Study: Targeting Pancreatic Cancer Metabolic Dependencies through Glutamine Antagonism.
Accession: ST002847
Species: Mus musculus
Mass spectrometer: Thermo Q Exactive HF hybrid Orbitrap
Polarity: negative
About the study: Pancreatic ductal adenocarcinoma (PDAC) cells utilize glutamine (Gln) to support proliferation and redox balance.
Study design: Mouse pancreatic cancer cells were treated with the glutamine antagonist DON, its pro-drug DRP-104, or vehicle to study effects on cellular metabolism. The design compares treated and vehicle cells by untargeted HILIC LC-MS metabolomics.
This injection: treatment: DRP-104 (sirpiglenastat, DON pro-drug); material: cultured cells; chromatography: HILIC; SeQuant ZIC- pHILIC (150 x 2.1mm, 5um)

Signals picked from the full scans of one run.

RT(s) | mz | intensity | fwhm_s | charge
1713 | 167.057 | 2.9e4 | 37 | -
1715 | 94.963 | 1.2e5 | 15 | -
1715 | 77.969 | 3.6e4 | 11 | -
1716 | 121.840 | 2.6e4 | 7 | -
1719 | 77.968 | 3.1e4 | 12 | -
1719 | 140.977 | 2.8e4 | 48 | -
1723 | 94.996 | 1.2e5 | 15 | -
1723 | 91.037 | 6.6e4 | 24 | -
1723 | 94.962 | 6.4e4 | 5 | -
1723 | 172.999 | 4.4e4 | 24 | -
1723 | 166.093 | 3.3e4 | 19 | -
1723 | 155.946 | 3.1e4 | 58 | -
1727 | 91.005 | 6.4e4 | 20 | -
1727 | 166.015 | 3.2e4 | 19 | -
1727 | 127.983 | 3.0e4 | 19 | -
1727 | 76.957 | 2.8e4 | 19 | -
1728 | 172.916 | 4.4e4 | 23 | -
1729 | 94.963 | 1.2e5 | 8 | -
1729 | 121.839 | 2.7e4 | 8 | -
1731 | 77.968 | 3.1e4 | 8 | -
1732 | 125.899 | 6.5e4 | 22 | -
1736 | 77.968 | 2.9e4 | 4 | -
1736 | 128.035 | 2.8e4 | 77 | -
1739 | 94.997 | 1.1e5 | 7 | -
1739 | 172.917 | 3.3e4 | 7 | -
1740 | 125.899 | 6.1e4 | 5 | -
1744 | 94.963 | 1.1e5 | 21 | -
1744 | 91.005 | 6.0e4 | 12 | -
1744 | 172.915 | 4.3e4 | 23 | -
1744 | 166.014 | 3.3e4 | 12 | -
1744 | 76.957 | 2.8e4 | 12 | -
1746 | 77.968 | 3.7e4 | 10 | -
1747 | 155.946 | 3.6e4 | 45 | 1
1750 | 77.968 | 3.4e4 | 6 | -
1751 | 94.996 | 1.1e5 | 4 | -
1753 | 94.963 | 1.0e5 | 7 | -
1753 | 91.037 | 4.8e4 | 8 | -
1753 | 172.917 | 3.5e4 | 6 | -
1753 | 172.999 | 3.3e4 | 10 | -
1753 | 166.016 | 2.6e4 | 7 | -
1756 | 77.969 | 3.2e4 | 10 | -
1757 | 94.996 | 1.1e5 | 11 | -
1757 | 76.981 | 2.9e4 | 59 | -
1758 | 125.899 | 6.3e4 | 17 | -
1758 | 77.968 | 3.7e4 | 14 | -
1761 | 94.962 | 9.4e4 | 7 | -
1764 | 94.996 | 1.2e5 | 36 | -
1764 | 91.036 | 6.1e4 | 26 | -
1764 | 172.998 | 4.0e4 | 41 | -
1765 | 166.092 | 3.3e4 | 63 | -
1768 | 125.899 | 5.7e4 | 14 | -
1768 | 165.019 | 5.6e4 | 56 | -
1769 | 94.997 | 1.0e5 | 18 | -
1769 | 91.037 | 5.5e4 | 12 | -
1769 | 172.917 | 3.6e4 | 18 | -
1769 | 77.968 | 3.2e4 | 23 | -
1771 | 114.935 | 8.7e4 | 21 | -
1771 | 168.049 | 2.9e4 | 81 | -
1772 | 94.963 | 1.1e5 | 10 | -
1772 | 166.015 | 3.1e4 | 18 | -
1774 | 125.899 | 5.3e4 | 15 | -
1776 | 94.963 | 1.1e5 | 5 | -
1780 | 114.935 | 9.3e4 | 5 | -
1783 | 94.963 | 8.9e4 | 5 | -
1784 | 135.029 | 3.3e4 | 15 | -
1784 | 178.933 | 2.8e4 | 14 | -
1786 | 91.036 | 6.3e4 | 24 | -
1787 | 125.899 | 6.6e4 | 15 | -
1790 | 94.962 | 9.5e4 | 18 | -
1791 | 91.005 | 5.9e4 | 24 | -
1794 | 172.916 | 3.6e4 | 9 | -
1795 | 94.963 | 1.1e5 | 12 | -
1795 | 166.015 | 3.2e4 | 11 | -
1795 | 76.957 | 2.6e4 | 11 | -
